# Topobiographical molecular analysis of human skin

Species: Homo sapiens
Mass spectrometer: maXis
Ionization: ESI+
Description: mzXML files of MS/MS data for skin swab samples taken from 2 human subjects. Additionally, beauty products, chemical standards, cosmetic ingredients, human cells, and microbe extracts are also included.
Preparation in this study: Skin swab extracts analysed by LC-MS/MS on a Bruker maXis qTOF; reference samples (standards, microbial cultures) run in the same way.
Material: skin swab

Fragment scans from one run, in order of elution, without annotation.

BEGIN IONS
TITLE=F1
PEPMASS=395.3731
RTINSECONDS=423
105.070 44
107.085 52
133.086 50
133.102 52
145.104 70
159.117 89
177.113 41
195.126 100
213.166 46
241.198 38
255.211 50
289.292 40
377.328 93
379.314 46
END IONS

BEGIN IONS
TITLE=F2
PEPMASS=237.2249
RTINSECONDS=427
95.086 15
97.064 15
109.101 10
111.079 13
121.100 14
123.118 31
135.116 26
141.127 11
149.135 20
151.147 12
219.210 51
220.211 15
231.097 10
237.221 100
END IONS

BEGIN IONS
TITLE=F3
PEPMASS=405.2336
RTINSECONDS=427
141.087 7
141.110 8
143.085 7
173.119 7
199.097 7
203.126 8
204.182 7
246.955 8
325.199 7
325.271 100
326.273 21
327.274 12
361.231 8
403.285 22
END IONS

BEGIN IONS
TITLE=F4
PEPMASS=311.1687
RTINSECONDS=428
91.056 4
92.059 4
105.070 7
118.077 9
133.101 8
135.046 16
146.072 10
161.094 41
171.077 4
177.054 10
203.106 7
255.101 4
309.133 5
311.164 100
END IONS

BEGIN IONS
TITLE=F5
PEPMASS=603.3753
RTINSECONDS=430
109.099 7
121.103 7
161.990 7
180.073 7
308.139 15
310.154 7
313.177 100
314.182 31
315.186 9
369.274 8
562.360 7
563.370 9
565.382 8
600.474 7
END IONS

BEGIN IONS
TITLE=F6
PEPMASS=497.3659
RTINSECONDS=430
126.054 5
175.102 5
199.162 6
219.210 9
243.118 4
255.226 5
267.235 4
283.175 5
285.268 6
301.248 5
381.275 5
457.332 5
495.343 7
497.361 100
END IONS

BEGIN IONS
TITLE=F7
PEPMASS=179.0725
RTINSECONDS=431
107.082 6
118.042 12
119.051 6
133.066 4
161.060 100
162.064 10
163.146 14
177.164 5
179.073 4
END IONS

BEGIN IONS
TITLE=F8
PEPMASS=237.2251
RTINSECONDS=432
109.102 28
111.081 14
111.118 12
121.101 23
123.116 25
125.133 18
135.117 53
137.132 26
149.134 20
153.123 13
163.145 20
177.161 13
219.211 100
220.214 44
END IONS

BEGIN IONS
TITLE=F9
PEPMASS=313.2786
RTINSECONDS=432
105.070 8
107.084 8
123.114 9
135.044 39
146.072 7
149.059 18
161.095 42
162.102 8
177.052 14
225.217 11
257.242 11
293.179 10
311.163 100
313.275 56
END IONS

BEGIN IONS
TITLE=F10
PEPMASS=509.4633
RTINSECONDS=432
121.101 19
135.116 14
143.108 11
153.129 11
167.144 11
172.142 14
185.152 14
219.210 43
237.221 100
238.222 39
255.232 91
256.235 33
473.439 13
507.325 13
END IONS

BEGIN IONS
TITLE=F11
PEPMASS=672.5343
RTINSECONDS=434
127.147 3
133.089 5
177.111 8
281.244 4
283.174 5
285.277 9
329.307 6
362.241 3
471.236 4
655.499 26
656.496 12
657.512 6
669.416 4
672.525 100
END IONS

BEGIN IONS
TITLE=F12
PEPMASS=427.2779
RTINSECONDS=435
111.116 8
124.987 8
133.088 15
137.134 9
149.133 10
151.096 79
191.177 8
210.111 8
318.033 8
347.315 100
348.321 9
349.324 12
369.160 8
425.345 9
END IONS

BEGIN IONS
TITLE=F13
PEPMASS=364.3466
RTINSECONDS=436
105.034 46
107.071 46
151.093 83
189.137 51
196.024 46
207.127 46
243.103 37
245.153 54
299.189 51
347.267 59
347.319 100
END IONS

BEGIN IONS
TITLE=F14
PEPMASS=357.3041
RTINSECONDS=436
95.086 9
105.032 9
109.098 9
150.138 10
163.075 49
191.181 9
247.240 16
248.244 9
265.252 60
266.253 17
339.290 26
340.293 15
341.295 9
355.260 100
END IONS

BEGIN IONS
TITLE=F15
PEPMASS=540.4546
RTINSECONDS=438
117.092 6
221.139 6
283.178 9
285.276 16
327.202 12
329.304 14
413.324 100
414.324 19
415.334 7
493.283 22
494.283 6
523.422 96
524.423 26
525.414 6
END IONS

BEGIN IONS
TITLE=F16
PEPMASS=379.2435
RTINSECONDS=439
105.033 2
119.073 3
157.025 2
177.069 4
203.072 4
204.079 12
232.076 32
233.079 8
250.087 100
251.089 18
252.088 5
335.172 2
337.165 3
353.182 2
END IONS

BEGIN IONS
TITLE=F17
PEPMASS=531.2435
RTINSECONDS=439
167.178 10
313.211 20
314.211 15
356.227 9
369.242 11
425.295 10
436.404 19
449.257 14
451.254 11
452.397 9
471.311 13
529.227 11
529.347 34
531.238 100
END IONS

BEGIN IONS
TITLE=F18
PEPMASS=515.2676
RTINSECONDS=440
142.939 4
144.931 1
386.248 2
391.341 2
397.269 5
398.279 2
411.301 2
436.403 3
437.401 2
439.278 2
454.303 1
455.311 3
513.356 12
515.263 100
END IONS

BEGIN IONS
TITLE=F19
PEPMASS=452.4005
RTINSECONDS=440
97.102 5
125.093 5
133.085 14
177.112 8
191.175 5
197.222 5
201.165 6
239.150 26
285.280 8
294.227 5
329.302 6
435.367 100
436.373 20
437.337 6
END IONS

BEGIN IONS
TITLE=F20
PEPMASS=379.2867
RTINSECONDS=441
110.104 3
123.116 3
147.113 3
191.174 3
232.075 6
237.160 4
247.240 3
250.087 7
257.106 3
337.172 5
363.305 4
376.775 6
377.281 6
379.282 100
END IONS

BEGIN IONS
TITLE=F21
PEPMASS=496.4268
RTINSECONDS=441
133.088 11
177.091 13
221.139 8
283.175 17
284.181 10
285.280 17
329.309 13
413.325 100
414.329 66
415.330 22
479.397 58
480.396 37
482.394 14
496.426 19
END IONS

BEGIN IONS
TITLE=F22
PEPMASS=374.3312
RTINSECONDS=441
95.088 9
149.058 10
149.135 16
151.151 12
163.075 10
163.109 9
247.242 30
265.253 100
266.256 18
283.265 21
295.260 15
339.289 60
340.291 10
357.300 24
END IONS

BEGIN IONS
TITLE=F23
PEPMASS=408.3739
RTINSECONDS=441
89.075 7
96.085 7
133.085 23
177.113 11
195.122 38
196.128 8
251.043 8
258.191 8
260.987 7
285.283 9
319.197 11
372.265 7
391.341 100
392.347 34
END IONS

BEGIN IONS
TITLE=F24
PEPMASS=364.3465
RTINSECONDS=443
127.148 17
133.083 57
151.098 100
152.099 20
207.075 16
213.165 17
233.090 17
243.109 17
250.083 17
255.084 21
294.994 19
337.208 20
347.313 98
348.318 28
END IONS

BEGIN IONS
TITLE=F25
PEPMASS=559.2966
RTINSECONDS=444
107.010 25
142.939 100
212.107 19
217.160 19
265.100 32
291.230 28
356.786 20
391.283 35
411.002 20
435.367 22
455.336 32
480.426 65
481.428 44
557.379 23
END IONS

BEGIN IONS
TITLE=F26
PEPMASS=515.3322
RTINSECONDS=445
133.086 12
177.109 12
195.121 10
229.140 10
239.146 21
329.315 18
391.346 9
397.271 15
398.276 13
429.291 14
435.368 100
436.371 11
455.314 16
513.355 68
END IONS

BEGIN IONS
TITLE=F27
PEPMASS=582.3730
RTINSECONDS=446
277.220 7
285.235 8
329.863 8
410.814 7
415.336 7
457.351 100
458.356 20
459.356 12
497.660 8
501.374 32
502.378 9
579.414 9
580.341 7
580.384 7
END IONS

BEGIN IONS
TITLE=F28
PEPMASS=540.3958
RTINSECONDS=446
199.165 4
207.101 4
251.237 9
269.250 4
277.184 4
299.251 4
314.314 4
403.977 4
457.349 100
458.352 56
459.356 23
460.361 6
480.504 4
540.391 17
END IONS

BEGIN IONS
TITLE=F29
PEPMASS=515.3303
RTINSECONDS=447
133.086 14
177.113 14
193.087 8
197.232 8
239.149 31
285.274 13
362.237 7
371.253 23
393.141 8
435.368 100
436.373 20
455.312 16
481.333 8
513.352 52
END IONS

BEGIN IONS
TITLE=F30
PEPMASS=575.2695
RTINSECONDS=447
102.068 6
124.080 7
215.097 7
254.080 6
325.207 19
337.203 13
479.392 33
480.397 18
481.427 7
496.420 50
497.429 9
573.246 7
573.409 11
575.264 100
END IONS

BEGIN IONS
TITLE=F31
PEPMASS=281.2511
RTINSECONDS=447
107.086 34
109.099 23
111.116 23
119.086 24
133.102 36
135.117 24
149.133 22
161.131 22
163.147 37
165.127 31
179.146 29
221.226 26
245.227 100
263.237 88
END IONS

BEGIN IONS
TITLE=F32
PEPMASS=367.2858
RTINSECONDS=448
99.028 8
138.984 9
140.985 8
142.999 8
154.965 9
157.106 10
165.097 8
170.059 9
170.995 10
183.027 8
343.177 12
365.134 100
365.271 10
367.281 64
END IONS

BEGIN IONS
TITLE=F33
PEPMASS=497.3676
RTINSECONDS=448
133.087 40
141.092 16
202.127 17
217.049 19
221.145 18
250.961 17
283.175 25
329.300 34
395.292 28
441.351 18
479.396 100
480.399 28
495.259 20
495.337 61
END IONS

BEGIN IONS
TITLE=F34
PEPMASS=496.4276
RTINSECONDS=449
108.038 14
133.081 27
136.083 12
201.168 13
283.175 28
311.265 13
329.297 16
372.286 13
413.311 19
479.392 100
480.396 33
481.393 22
493.331 12
496.420 33
END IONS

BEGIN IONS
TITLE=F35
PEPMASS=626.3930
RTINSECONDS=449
97.062 4
105.034 4
255.222 4
287.186 4
337.109 4
337.209 7
359.201 4
501.376 40
502.385 22
503.395 5
545.403 100
546.405 33
547.402 9
624.172 4
END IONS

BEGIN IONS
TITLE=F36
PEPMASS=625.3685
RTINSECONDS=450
283.266 2
345.214 3
501.376 19
502.377 19
503.380 4
523.440 3
529.570 2
540.437 5
541.440 6
545.403 100
546.406 40
547.407 5
548.405 2
609.475 3
END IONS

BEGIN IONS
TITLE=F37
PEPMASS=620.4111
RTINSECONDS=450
131.072 5
145.123 5
177.123 6
182.998 5
292.221 9
307.190 6
523.423 32
524.421 15
540.446 100
541.449 21
542.451 11
545.402 38
577.442 6
617.336 8
END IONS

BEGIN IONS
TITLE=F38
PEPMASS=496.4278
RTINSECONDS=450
95.086 23
156.098 22
229.215 22
269.248 22
283.177 34
286.285 22
380.042 23
381.277 25
411.278 26
414.324 28
441.338 32
479.337 25
479.394 100
480.391 32
END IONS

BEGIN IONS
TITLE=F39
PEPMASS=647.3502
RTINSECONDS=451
142.939 3
237.071 1
239.086 3
243.120 1
265.102 2
283.113 1
287.144 1
527.392 13
528.396 5
543.384 2
544.389 2
567.384 2
568.476 1
647.341 100
END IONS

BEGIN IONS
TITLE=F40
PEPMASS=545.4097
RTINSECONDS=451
105.071 7
117.094 8
123.044 14
143.113 7
163.072 8
241.222 7
243.176 11
275.151 7
288.201 7
311.148 8
504.322 8
543.301 8
543.351 11
545.402 100
END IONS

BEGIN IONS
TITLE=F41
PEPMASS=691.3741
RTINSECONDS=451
142.940 4
239.085 4
287.151 4
437.171 2
568.478 3
571.418 22
572.426 9
573.416 2
588.417 2
589.422 2
590.431 4
591.430 6
603.320 2
691.369 100
END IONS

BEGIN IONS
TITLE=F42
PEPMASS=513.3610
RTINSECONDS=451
177.089 10
183.098 9
309.274 15
326.257 12
353.245 9
354.252 14
371.254 21
372.265 11
397.269 17
398.277 11
440.279 8
455.310 31
511.336 15
513.355 100
END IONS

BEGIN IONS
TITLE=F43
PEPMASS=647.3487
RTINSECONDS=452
195.061 2
239.087 3
265.103 2
283.112 2
287.143 2
347.251 2
527.392 10
528.395 6
529.405 2
543.387 3
567.384 2
567.443 3
568.479 2
647.341 100
END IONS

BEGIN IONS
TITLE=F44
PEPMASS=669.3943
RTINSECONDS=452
283.265 3
359.216 3
545.406 7
546.406 2
569.464 3
585.475 5
586.484 4
589.429 100
590.434 33
591.433 14
END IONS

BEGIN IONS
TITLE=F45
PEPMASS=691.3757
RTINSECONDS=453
142.938 1
149.023 1
239.086 2
265.103 1
287.145 2
527.398 1
571.419 14
572.421 6
587.410 2
589.425 2
590.431 3
591.429 2
611.477 2
691.368 100
END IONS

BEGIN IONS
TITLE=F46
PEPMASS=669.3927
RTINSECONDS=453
283.261 24
284.264 5
545.404 6
546.411 4
569.446 2
585.477 4
586.481 6
589.429 100
590.431 38
591.435 6
653.478 7
654.460 3
END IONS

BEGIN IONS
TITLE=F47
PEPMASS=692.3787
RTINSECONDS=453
142.940 10
195.061 7
197.066 5
239.086 16
265.102 12
283.112 8
391.275 6
527.386 6
571.418 73
572.421 31
573.423 11
587.414 6
611.466 6
692.370 100
END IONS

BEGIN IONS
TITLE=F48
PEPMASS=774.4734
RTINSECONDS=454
189.043 3
277.098 3
295.267 2
325.238 2
659.470 4
673.533 2
674.534 4
677.482 100
677.787 2
678.483 36
679.485 10
691.367 3
693.445 2
699.513 2
END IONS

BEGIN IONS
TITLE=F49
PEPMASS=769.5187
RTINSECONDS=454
115.078 5
205.032 6
249.116 7
285.060 5
295.681 5
355.188 5
534.426 5
596.302 6
655.494 6
672.522 81
673.530 32
674.530 10
677.478 100
678.488 11
END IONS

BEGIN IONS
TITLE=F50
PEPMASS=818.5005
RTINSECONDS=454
126.092 3
447.350 3
507.345 3
585.375 3
703.498 9
717.549 7
718.556 7
721.426 3
721.508 100
722.512 44
723.518 12
724.522 4
735.391 4
736.402 4
END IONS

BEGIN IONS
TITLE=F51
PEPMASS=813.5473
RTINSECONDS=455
133.087 9
154.933 6
177.110 5
178.122 6
207.989 5
323.194 5
341.221 5
395.205 5
481.367 5
715.913 6
716.551 100
717.557 34
718.560 8
721.509 91
END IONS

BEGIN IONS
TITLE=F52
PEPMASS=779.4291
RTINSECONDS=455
239.084 2
354.229 2
611.427 2
615.453 2
659.471 26
660.475 12
675.445 2
677.476 6
678.486 21
679.483 12
680.485 5
699.528 9
700.547 5
779.421 100
END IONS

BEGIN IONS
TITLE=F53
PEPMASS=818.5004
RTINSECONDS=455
233.073 2
716.552 2
717.557 9
718.554 3
719.551 3
721.507 100
722.510 41
723.512 8
724.506 3
735.385 2
801.454 3
END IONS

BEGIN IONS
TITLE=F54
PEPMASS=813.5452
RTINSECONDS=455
133.082 8
228.202 5
233.078 5
252.077 5
257.073 5
338.106 5
445.327 5
716.549 100
717.555 45
718.552 11
721.509 96
722.531 17
769.871 5
796.517 5
END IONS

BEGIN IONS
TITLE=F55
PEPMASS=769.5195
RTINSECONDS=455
112.087 4
231.052 4
256.147 4
441.229 4
555.299 4
672.525 100
673.527 37
674.534 11
675.540 5
677.481 73
677.679 4
693.459 4
766.472 4
767.330 4
END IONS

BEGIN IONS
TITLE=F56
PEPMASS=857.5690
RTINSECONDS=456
117.068 6
145.068 7
221.139 7
295.107 6
300.035 6
309.275 7
310.283 9
311.192 6
447.299 7
760.579 100
761.578 63
762.586 12
765.533 83
766.535 17
END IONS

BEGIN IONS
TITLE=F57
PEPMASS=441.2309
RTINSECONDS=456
107.086 3
109.098 3
135.115 3
142.935 3
148.016 3
151.094 5
188.128 3
206.141 3
245.229 4
333.177 5
423.365 4
424.369 3
439.319 20
441.226 100
END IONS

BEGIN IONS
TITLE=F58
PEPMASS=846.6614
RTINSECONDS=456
173.155 17
231.195 7
289.237 8
295.198 9
313.207 9
331.215 30
441.231 6
551.435 17
552.449 7
721.508 13
745.561 7
765.533 11
829.633 12
846.649 100
END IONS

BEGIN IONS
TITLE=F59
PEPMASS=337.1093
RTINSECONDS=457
109.103 6
121.066 5
123.083 7
181.090 6
257.244 6
282.211 5
295.178 5
303.236 11
305.251 7
313.197 9
319.279 6
331.215 6
335.152 5
337.105 100
END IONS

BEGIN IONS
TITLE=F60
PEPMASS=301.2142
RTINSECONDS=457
113.059 5
139.110 5
150.134 7
175.150 5
192.176 5
201.176 6
216.202 6
239.239 16
240.240 23
257.248 25
258.251 100
259.254 27
276.259 18
301.211 47
END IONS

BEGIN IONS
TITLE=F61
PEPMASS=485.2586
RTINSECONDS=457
107.088 37
142.943 43
176.906 48
191.106 37
199.052 45
209.143 52
237.157 42
271.248 43
282.094 40
341.239 38
441.227 97
442.229 65
482.365 100
483.374 75
END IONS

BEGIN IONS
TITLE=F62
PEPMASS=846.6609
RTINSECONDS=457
173.153 13
231.197 10
289.236 6
291.216 4
295.195 4
313.205 3
331.214 7
347.284 4
551.428 7
569.449 3
808.005 4
829.626 3
830.629 3
846.650 100
END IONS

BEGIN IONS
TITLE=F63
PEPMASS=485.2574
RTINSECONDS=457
142.938 9
177.057 4
186.101 4
213.111 8
231.121 6
319.233 4
345.265 4
441.228 11
442.227 18
467.303 4
482.363 12
483.336 10
483.372 10
485.252 100
END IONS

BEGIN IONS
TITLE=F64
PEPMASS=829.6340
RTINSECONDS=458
115.112 13
173.153 100
174.160 21
213.152 10
231.196 21
233.170 23
289.232 11
309.280 12
310.279 11
339.291 11
347.278 9
441.221 17
466.339 10
483.361 9
END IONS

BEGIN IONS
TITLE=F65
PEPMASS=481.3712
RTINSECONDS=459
187.103 6
239.077 7
243.946 8
251.090 6
291.844 6
331.214 7
387.352 7
388.197 6
401.281 7
462.353 6
479.223 7
479.344 16
479.411 6
481.366 100
END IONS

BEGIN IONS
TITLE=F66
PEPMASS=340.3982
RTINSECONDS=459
105.033 4
107.084 4
153.046 5
163.075 13
170.189 4
176.980 4
230.200 5
243.211 5
257.258 4
293.838 4
296.297 4
323.238 4
338.105 11
340.394 100
END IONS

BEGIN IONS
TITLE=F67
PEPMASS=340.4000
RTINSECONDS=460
109.103 51
135.115 44
142.135 56
152.105 53
155.101 44
163.075 74
166.123 56
192.138 47
219.063 56
244.015 47
249.094 44
255.126 60
279.227 53
338.111 100
END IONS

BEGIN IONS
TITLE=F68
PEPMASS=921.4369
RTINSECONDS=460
177.092 20
247.932 18
250.913 21
321.929 63
341.936 25
433.943 32
453.950 43
543.954 17
565.958 45
657.979 23
677.977 100
789.991 100
790.996 32
921.425 71
END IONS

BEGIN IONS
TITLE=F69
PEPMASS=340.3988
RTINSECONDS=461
105.035 100
126.969 34
132.998 36
133.030 34
156.078 39
163.067 45
177.089 34
279.217 38
301.142 34
325.318 45
337.266 34
338.115 66
338.348 34
END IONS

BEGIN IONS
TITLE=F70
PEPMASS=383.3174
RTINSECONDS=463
98.953 8
101.096 8
135.076 8
135.120 8
185.009 10
187.168 9
203.018 8
229.106 8
257.230 10
285.118 8
358.218 12
367.344 9
381.203 17
383.314 100
END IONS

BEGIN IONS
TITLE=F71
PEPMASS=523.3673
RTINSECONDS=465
95.085 41
97.067 23
101.096 27
105.069 36
107.088 41
159.126 28
188.102 23
211.102 25
309.281 34
489.350 42
520.384 24
521.217 100
521.348 41
521.482 39
END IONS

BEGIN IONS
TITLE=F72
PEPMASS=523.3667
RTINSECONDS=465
111.079 10
119.086 9
143.105 10
156.093 9
185.149 9
186.139 10
205.115 9
283.171 13
309.275 20
323.248 10
424.113 8
521.221 9
521.342 20
523.359 100
END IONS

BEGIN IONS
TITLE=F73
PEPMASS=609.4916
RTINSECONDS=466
104.067 5
116.081 5
124.078 5
171.178 5
177.119 10
183.116 5
245.220 5
325.210 5
327.226 100
328.229 31
329.230 12
345.239 5
354.177 5
606.545 5
END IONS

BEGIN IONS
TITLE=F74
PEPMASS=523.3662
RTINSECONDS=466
107.084 8
137.131 5
143.106 4
193.160 6
283.176 5
309.275 5
310.280 8
311.169 5
479.395 7
480.401 7
489.354 6
521.209 11
521.343 14
523.360 100
END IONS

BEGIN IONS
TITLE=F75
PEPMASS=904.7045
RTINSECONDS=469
122.110 46
134.087 48
173.152 46
231.195 96
255.244 54
287.199 48
289.237 69
313.187 46
321.221 87
339.120 54
349.253 50
485.250 100
486.258 75
882.556 52
END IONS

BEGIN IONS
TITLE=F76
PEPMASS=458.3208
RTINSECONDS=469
133.087 6
141.112 6
151.096 18
152.095 6
188.125 8
191.178 6
201.164 10
245.221 7
313.275 9
361.331 100
362.334 20
378.347 10
393.298 6
424.364 7
END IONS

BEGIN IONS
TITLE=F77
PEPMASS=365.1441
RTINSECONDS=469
141.113 100
151.096 77
165.163 77
180.102 92
216.039 92
243.098 58
244.095 73
250.247 81
300.859 73
321.207 69
325.199 77
362.210 81
363.187 62
363.263 77
END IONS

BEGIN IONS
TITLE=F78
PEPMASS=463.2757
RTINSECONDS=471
133.101 6
173.154 12
185.134 4
231.199 7
233.178 4
237.160 4
243.170 4
261.208 5
289.247 7
297.282 4
363.341 5
383.313 100
384.316 34
385.316 4
END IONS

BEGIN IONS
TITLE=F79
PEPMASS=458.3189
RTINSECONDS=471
95.097 8
127.072 7
133.089 8
147.115 11
151.097 29
175.021 7
203.173 13
227.169 9
317.306 7
361.330 100
362.334 34
363.327 14
440.350 7
441.364 7
END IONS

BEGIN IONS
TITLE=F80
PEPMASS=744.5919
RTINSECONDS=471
115.112 5
118.097 6
129.072 5
148.127 5
221.141 9
265.174 6
337.072 5
479.249 5
485.345 5
508.096 5
727.553 10
727.701 5
728.558 13
744.582 100
END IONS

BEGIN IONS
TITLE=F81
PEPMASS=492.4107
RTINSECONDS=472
95.082 8
105.070 9
107.085 13
109.099 10
125.096 46
133.101 8
143.106 100
144.111 13
161.131 15
163.149 9
191.179 9
201.163 8
229.192 12
379.258 11
END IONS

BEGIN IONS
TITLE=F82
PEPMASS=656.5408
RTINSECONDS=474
133.087 19
135.958 13
177.111 29
221.141 21
265.165 20
309.187 14
313.311 15
314.309 17
357.335 14
415.248 49
501.099 15
508.424 17
639.507 100
640.512 56
END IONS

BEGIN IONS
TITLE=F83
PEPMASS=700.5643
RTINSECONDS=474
174.128 8
181.093 7
181.122 6
219.127 11
277.217 6
285.014 6
329.151 6
357.333 7
411.266 6
440.340 6
459.323 7
683.528 18
684.533 6
700.556 100
END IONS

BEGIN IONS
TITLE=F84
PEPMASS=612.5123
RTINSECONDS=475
133.088 9
141.115 6
153.161 4
177.112 4
178.122 7
313.313 4
357.338 6
358.336 5
371.226 11
372.230 8
595.476 52
596.483 25
597.483 11
612.504 100
END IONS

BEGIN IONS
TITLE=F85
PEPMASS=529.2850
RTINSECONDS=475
111.117 8
123.081 9
129.975 8
142.941 8
219.139 8
219.174 8
298.202 8
325.206 8
405.360 10
425.316 10
431.288 9
468.357 8
475.427 8
529.278 100
END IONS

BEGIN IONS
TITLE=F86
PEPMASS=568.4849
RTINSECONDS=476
133.088 13
221.134 11
264.263 13
309.193 9
313.307 20
327.198 21
427.348 13
529.288 11
548.539 13
549.538 17
551.450 100
552.453 37
553.458 12
568.478 75
END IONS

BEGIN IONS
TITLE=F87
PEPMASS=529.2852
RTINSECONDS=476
93.069 6
142.940 9
165.084 6
288.356 7
299.220 5
331.229 6
350.181 6
351.246 7
405.357 7
431.263 6
451.424 9
467.394 6
493.380 6
529.279 100
END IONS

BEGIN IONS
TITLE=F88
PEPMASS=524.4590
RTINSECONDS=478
126.105 7
177.112 18
226.263 8
283.177 30
284.179 7
313.313 11
357.256 7
357.331 10
430.232 7
444.318 10
507.427 100
508.427 23
521.204 8
524.455 25
END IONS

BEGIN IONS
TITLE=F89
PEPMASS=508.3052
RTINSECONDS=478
107.088 13
125.125 8
158.993 7
177.121 7
226.260 7
320.780 7
357.331 7
397.200 7
427.340 100
427.751 8
428.347 40
429.338 9
430.345 7
485.812 13
END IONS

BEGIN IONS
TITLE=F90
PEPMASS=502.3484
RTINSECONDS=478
113.085 7
143.101 6
151.153 7
164.158 7
182.990 7
299.297 10
405.358 100
406.359 39
422.384 14
424.171 12
465.367 7
482.209 8
500.379 8
502.342 8
END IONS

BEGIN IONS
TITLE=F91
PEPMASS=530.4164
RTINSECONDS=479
109.099 50
137.133 55
147.114 50
153.050 53
215.164 53
221.198 57
242.245 55
256.233 55
273.187 50
281.137 50
389.283 53
405.361 57
449.377 100
450.423 60
END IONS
